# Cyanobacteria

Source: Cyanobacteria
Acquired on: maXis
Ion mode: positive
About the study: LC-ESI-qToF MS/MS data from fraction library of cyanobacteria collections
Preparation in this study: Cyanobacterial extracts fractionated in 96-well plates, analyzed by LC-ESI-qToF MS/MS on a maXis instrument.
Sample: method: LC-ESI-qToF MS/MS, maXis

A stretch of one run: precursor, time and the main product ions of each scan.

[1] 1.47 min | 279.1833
109.0621	69
139.0815	83
157.0938	59
164.9291	64
179.0538	73
180.9870	61
191.1441	56
195.2374	100
200.9711	69
203.1101	84
205.0889	67
212.9955	78
213.0246	73
219.1061	100
219.9052	70
223.1456	80
238.9705	58
239.1643	61
253.9655	63
254.9528	78
256.9044	67
277.0186	58

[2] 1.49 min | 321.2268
101.0031	6
126.9452	9
134.9768	6
140.9938	7
162.9733	100
164.9674	10
166.9621	6
170.9717	6
172.1447	7
180.9862	36
182.9832	6
191.0973	6
198.9959	7
240.9874	47
241.9926	11
242.9864	10
243.1293	7
250.9836	8
259.2094	6
274.9258	6
279.2323	7
319.2219	6

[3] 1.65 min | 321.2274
97.0642	8
150.9493	7
151.0471	6
162.9742	100
164.9688	13
165.9701	6
166.9645	9
180.9848	41
181.0193	9
181.9898	7
182.9765	7
203.9763	8
204.0616	7
240.9872	55
241.9897	33
242.0880	6
242.1128	9
242.9868	8
258.9936	6
274.2238	7
292.7441	7
319.1402	9

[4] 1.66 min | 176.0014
97.9427	7
97.9935	67
98.9913	6
100.0754	7
101.0025	34
102.9507	6
106.9998	86
107.0556	6
108.0002	14
116.0042	67
116.9738	6
117.0048	9
125.0132	8
129.9985	9
134.9840	8
137.0008	100
138.0005	6
139.0019	8
140.0123	10
146.0053	70
147.0055	16
160.9563	7

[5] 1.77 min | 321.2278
136.9868	6
137.0195	7
162.9740	100
163.9720	6
164.9696	12
180.9859	22
182.9805	6
209.1132	6
218.8710	6
218.9740	5
224.8527	6
240.9882	43
241.9970	6
243.9715	4
244.9890	5
258.9985	5
259.2452	6
260.9912	5
274.9199	5
277.0987	4
284.0623	5
319.1476	5

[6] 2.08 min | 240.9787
127.1069	7
133.1062	6
157.1016	7
162.9735	100
164.9654	8
172.9424	7
177.9639	10
178.0887	8
179.9767	10
180.9843	12
181.9954	6
182.8717	7
183.9228	7
191.9515	7
208.9578	7
239.1002	8

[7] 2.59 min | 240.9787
99.0428	5
121.1014	5
144.9824	5
162.0793	5
162.9732	100
163.9734	6
164.9672	8
170.9590	5
172.9528	5
173.0313	5
177.0624	5
177.1154	5
180.9824	21
182.9874	7
184.0577	5
188.0398	6
193.1583	6
193.9973	5
195.9368	5
212.9814	5
239.1214	5
239.1524	5

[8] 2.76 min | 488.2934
135.0557	26
151.1216	24
193.0145	23
253.1255	22
282.2003	24
283.1573	36
291.1671	21
295.2010	21
298.1824	43
300.1784	25
314.1800	31
316.1866	49
317.2040	36
357.2189	59
362.2044	24
375.2302	55
376.2299	27
447.1027	22
452.3006	36
470.3032	78
471.3001	28
486.2926	100

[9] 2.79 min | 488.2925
95.0835	15
179.1285	15
197.1252	15
204.0644	25
268.1645	21
298.1823	39
312.1983	21
315.2032	15
316.1899	47
339.2103	27
344.1912	26
357.2136	15
362.2106	23
375.2289	100
376.2292	18
420.7725	17
452.2916	16
470.2995	33
471.3038	31
472.2933	18
474.2950	27
486.2970	57

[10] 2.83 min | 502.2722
209.1125	31
215.0942	22
216.1032	24
255.1176	24
256.1207	23
298.1447	41
327.2018	23
330.1711	36
357.1826	23
389.2050	54
390.2037	22
404.2146	21
468.2869	40
470.2724	24
470.2964	27
484.2791	60
485.2870	27
486.2930	100
487.2616	22
487.2953	21
500.2804	27
500.3126	44

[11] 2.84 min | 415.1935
54.9064	12
94.0488	9
133.0670	9
134.0721	8
135.1134	11
175.8065	11
185.1282	9
186.8897	11
191.0067	12
193.0087	8
219.0994	100
220.1012	22
220.9838	9
235.1344	8
237.1099	9
241.0610	8
247.0206	9
338.1627	8
377.2087	9
385.0645	10
412.2171	10
413.1772	19

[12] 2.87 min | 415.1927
116.0776	4
182.0916	5
185.1145	8
185.1334	4
207.1116	4
219.0999	100
220.1047	10
227.1109	4
230.1350	4
237.1084	17
275.0908	5
301.1420	5
303.2211	5
304.2998	4
384.1860	4
386.1779	5
397.2495	5
400.0747	4
411.1163	5
413.1768	4
